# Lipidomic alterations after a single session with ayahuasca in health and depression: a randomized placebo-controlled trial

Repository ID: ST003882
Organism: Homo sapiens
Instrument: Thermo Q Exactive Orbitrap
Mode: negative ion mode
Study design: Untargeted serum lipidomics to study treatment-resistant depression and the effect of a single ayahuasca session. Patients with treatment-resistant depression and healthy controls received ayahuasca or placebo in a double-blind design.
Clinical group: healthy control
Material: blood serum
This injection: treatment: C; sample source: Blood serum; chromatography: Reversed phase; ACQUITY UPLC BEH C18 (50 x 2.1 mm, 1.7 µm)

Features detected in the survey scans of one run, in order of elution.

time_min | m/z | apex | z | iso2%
0.07 | 227.0926 | 9.8e4 | - | -
0.08 | 208.8549 | 1.0e5 | - | -
0.10 | 208.9245 | 2.3e5 | - | -
0.10 | 115.0037 | 8.8e4 | - | -
0.10 | 213.0768 | 8.5e4 | - | -
0.12 | 257.1397 | 1.0e5 | - | -
0.12 | 208.9481 | 1.0e5 | - | -
0.12 | 363.0424 | 9.6e4 | - | -
0.14 | 579.5352 | 1.0e5 | - | -
0.14 | 126.9956 | 9.5e4 | - | -
0.14 | 301.1292 | 8.3e4 | - | -
0.14 | 285.0654 | 8.2e4 | - | -
0.15 | 408.8692 | 2.2e5 | - | -
0.15 | 513.1648 | 1.7e5 | - | -
0.15 | 297.2799 | 1.1e5 | - | -
0.15 | 225.7961 | 9.5e4 | - | -
0.15 | 300.9527 | 8.8e4 | - | -
0.15 | 339.3265 | 8.4e4 | - | -
0.17 | 252.9148 | 4.1e5 | - | -
0.17 | 426.8795 | 4.1e5 | 1 | -
0.17 | 268.9462 | 9.4e4 | - | -
0.17 | 195.9059 | 8.1e4 | - | -
0.18 | 340.9304 | 2.7e5 | - | -
0.18 | 163.0248 | 1.7e5 | - | -
0.18 | 418.9077 | 1.3e5 | - | -
0.18 | 262.9533 | 1.2e5 | - | -
0.18 | 334.8636 | 1.1e5 | - | -
0.18 | 271.9250 | 8.0e4 | - | -
0.18 | 165.0408 | 8.0e4 | - | -
0.18 | 486.1361 | 7.9e4 | - | -
0.18 | 138.9707 | 7.8e4 | - | -
0.19 | 191.0197 | 2.2e5 | - | -
0.19 | 216.9094 | 1.9e5 | - | -
0.19 | 234.9139 | 1.2e5 | - | -
0.19 | 201.0405 | 9.8e4 | - | -
0.19 | 182.9967 | 8.3e4 | - | -
0.20 | 223.7983 | 1.9e5 | - | -
0.20 | 127.8973 | 1.3e5 | - | -
0.20 | 504.8573 | 1.3e5 | - | -
0.20 | 154.9188 | 1.0e5 | - | -
0.20 | 235.0458 | 9.7e4 | - | -
0.20 | 233.1028 | 8.0e4 | - | -
0.21 | 210.9388 | 3.0e5 | - | -
0.21 | 212.8348 | 1.8e5 | - | -
0.21 | 312.8903 | 7.8e4 | - | -
0.23 | 209.0138 | 7.9e4 | - | -
0.24 | 412.8400 | 1.1e5 | - | -
0.25 | 125.9001 | 2.5e5 | - | -
0.25 | 208.9266 | 1.9e5 | - | -
0.25 | 311.2955 | 1.1e5 | - | -
0.26 | 214.8328 | 1.5e5 | - | -
0.26 | 257.1396 | 8.3e4 | - | -
0.26 | 197.0534 | 8.0e4 | - | -
0.27 | 214.9140 | 1.3e5 | - | -
0.27 | 116.9345 | 9.0e4 | - | -
0.30 | 213.0771 | 9.5e4 | - | -
0.32 | 125.9000 | 1.7e5 | - | -
0.32 | 259.0823 | 1.0e5 | - | -
0.32 | 504.8572 | 8.2e4 | - | -
0.32 | 253.1444 | 8.1e4 | - | -
0.34 | 520.8437 | 4.5e5 | - | -
0.34 | 414.8709 | 4.1e5 | - | -
0.34 | 450.8433 | 1.5e5 | - | -
0.34 | 286.8955 | 1.3e5 | - | -
0.34 | 257.0519 | 1.3e5 | - | -
0.34 | 200.1737 | 8.5e4 | - | -
0.35 | 410.8172 | 9.3e4 | - | -
0.35 | 310.9565 | 8.4e4 | - | -
0.36 | 504.8304 | 1.2e5 | - | -
0.36 | 388.8794 | 1.1e5 | - | -
0.36 | 511.8096 | 7.8e4 | - | -
0.36 | 145.0870 | 7.7e4 | - | -
0.37 | 237.9503 | 2.2e5 | - | -
0.37 | 502.8334 | 1.8e5 | - | -
0.37 | 598.8210 | 1.5e5 | - | -
0.37 | 155.1077 | 8.6e4 | - | -
0.38 | 426.8528 | 3.2e5 | 1 | -
0.38 | 490.8513 | 2.6e5 | - | -
0.38 | 413.8735 | 1.9e5 | - | -
0.38 | 350.8725 | 1.0e5 | - | -
0.38 | 237.9577 | 1.0e5 | - | -
0.39 | 125.9000 | 2.2e5 | - | -
0.39 | 219.0073 | 8.5e4 | - | -
0.39 | 312.7311 | 8.2e4 | - | -
0.39 | 113.0609 | 8.0e4 | - | -
0.39 | 632.7713 | 7.9e4 | - | -
0.41 | 492.8485 | 1.4e5 | - | -
0.41 | 316.8860 | 8.3e4 | - | -
0.41 | 122.0329 | 8.2e4 | - | -
0.42 | 628.7465 | 3.5e5 | 1 | 38
0.42 | 358.9518 | 2.4e5 | - | -
0.42 | 408.9329 | 1.4e5 | - | -
0.42 | 413.8237 | 1.0e5 | - | -
0.42 | 225.7959 | 9.0e4 | - | -
0.43 | 484.9134 | 1.2e5 | - | -
0.43 | 568.8282 | 1.1e5 | - | -
0.43 | 331.9555 | 9.4e4 | - | -
0.43 | 315.9352 | 9.4e4 | - | -
0.43 | 236.9922 | 9.4e4 | - | -
0.43 | 294.8960 | 9.3e4 | - | -
0.43 | 296.9198 | 9.0e4 | - | -
0.43 | 241.1809 | 8.7e4 | - | -
0.43 | 467.3131 | 8.3e4 | - | -
0.44 | 435.8610 | 1.5e5 | - | -
0.44 | 360.9485 | 1.3e5 | - | -
0.44 | 610.7899 | 1.3e5 | - | -
0.44 | 766.6897 | 1.0e5 | - | -
0.44 | 574.8026 | 9.6e4 | - | -
0.44 | 147.9466 | 8.2e4 | - | -
0.46 | 376.9441 | 1.9e5 | - | -
0.47 | 393.9041 | 3.8e5 | - | -
0.47 | 406.9362 | 2.7e5 | - | -
0.47 | 547.8629 | 2.4e5 | - | -
0.47 | 378.9407 | 9.9e4 | - | -
0.48 | 236.9532 | 2.9e5 | - | -
0.48 | 490.8015 | 1.4e5 | - | -
0.48 | 394.8634 | 1.3e5 | - | -
0.48 | 689.7118 | 9.7e4 | - | -
0.48 | 549.8608 | 8.1e4 | - | -
0.49 | 509.8121 | 3.0e5 | - | -
0.49 | 494.8282 | 1.4e5 | - | -
0.49 | 415.8709 | 8.8e4 | - | -
0.49 | 273.0982 | 7.8e4 | - | -
0.50 | 375.8941 | 2.0e5 | - | -
0.50 | 552.7663 | 1.6e5 | - | -
0.50 | 550.8598 | 1.0e5 | - | -
0.50 | 172.9499 | 9.9e4 | - | -
0.50 | 394.9035 | 8.5e4 | - | -
0.50 | 625.8399 | 8.4e4 | - | -
0.52 | 688.7130 | 1.7e5 | - | -
0.52 | 172.9656 | 1.1e5 | - | -
0.52 | 230.9347 | 9.2e4 | - | -
0.52 | 178.0954 | 8.9e4 | - | -
0.52 | 276.9685 | 8.0e4 | - | -
0.53 | 451.8749 | 2.6e5 | - | -
0.53 | 225.1133 | 7.8e4 | - | -
0.54 | 572.8053 | 2.3e5 | - | -
0.54 | 512.8386 | 2.0e5 | - | -
0.54 | 470.8280 | 1.1e5 | - | -
0.55 | 188.8976 | 2.0e5 | - | -
0.55 | 529.8521 | 8.9e4 | - | -
0.56 | 433.9552 | 1.7e5 | - | -
0.56 | 190.8946 | 1.3e5 | - | -
0.56 | 356.9768 | 1.2e5 | - | -
0.56 | 376.8913 | 1.1e5 | - | -
0.56 | 314.8733 | 1.0e5 | - | -
0.58 | 467.3047 | 1.4e5 | - | -
0.58 | 382.0292 | 1.3e5 | - | -
0.59 | 452.8732 | 1.1e5 | - | -
0.59 | 436.8584 | 1.1e5 | - | -
0.59 | 405.2859 | 9.3e4 | - | -
0.59 | 225.7960 | 8.6e4 | - | -
0.60 | 452.0724 | 1.3e5 | - | -
0.60 | 573.8048 | 8.9e4 | - | -
0.60 | 298.9661 | 8.4e4 | - | -
0.60 | 521.2369 | 8.1e4 | - | -
0.61 | 278.0006 | 4.5e5 | - | -
0.61 | 307.9932 | 3.9e5 | - | -
0.61 | 130.9922 | 2.3e5 | - | -
0.61 | 385.9704 | 2.0e5 | - | -
0.61 | 458.0101 | 1.7e5 | - | -
0.61 | 125.9000 | 1.5e5 | - | -
0.61 | 489.2476 | 1.0e5 | - | -
0.61 | 357.9748 | 8.3e4 | - | -
0.61 | 470.2609 | 8.0e4 | - | -
0.63 | 519.2400 | 1.3e5 | - | -
0.63 | 316.9255 | 1.2e5 | - | -
0.63 | 390.3123 | 1.1e5 | - | -
0.64 | 546.2591 | 1.7e5 | - | -
0.64 | 141.0110 | 1.5e5 | - | -
0.65 | 238.0775 | 9.2e4 | - | -
0.65 | 308.9927 | 7.8e4 | - | -
0.66 | 224.0619 | 3.6e5 | - | -
0.66 | 332.8841 | 1.2e5 | - | -
0.66 | 115.9207 | 1.2e5 | - | -
0.66 | 398.0316 | 9.4e4 | - | -
0.66 | 470.2806 | 9.4e4 | - | -
0.67 | 617.7371 | 3.3e5 | 2 | -
0.67 | 302.0105 | 1.6e5 | - | -
0.67 | 661.2535 | 1.1e5 | - | -
0.67 | 654.8082 | 1.0e5 | - | -
0.67 | 297.0082 | 1.0e5 | - | -
0.69 | 414.8869 | 2.2e5 | - | -
0.69 | 396.9308 | 1.9e5 | - | -
0.69 | 256.9580 | 8.2e4 | - | -
0.70 | 209.9690 | 3.8e5 | - | -
0.70 | 305.0236 | 3.1e5 | - | -
0.70 | 474.8538 | 1.7e5 | - | -
0.70 | 336.9642 | 1.6e5 | - | -
0.70 | 336.9097 | 1.2e5 | - | -
0.70 | 125.0431 | 1.1e5 | - | -
0.70 | 276.9430 | 1.0e5 | - | -
0.70 | 140.9721 | 1.0e5 | - | -
0.70 | 143.9914 | 9.7e4 | - | -
0.70 | 194.9398 | 8.3e4 | - | -
0.71 | 141.0532 | 2.5e5 | - | -
0.71 | 141.0111 | 2.0e5 | - | -
0.71 | 255.6310 | 1.9e5 | - | -
0.71 | 255.9606 | 9.9e4 | - | -
0.71 | 381.0091 | 9.2e4 | - | -
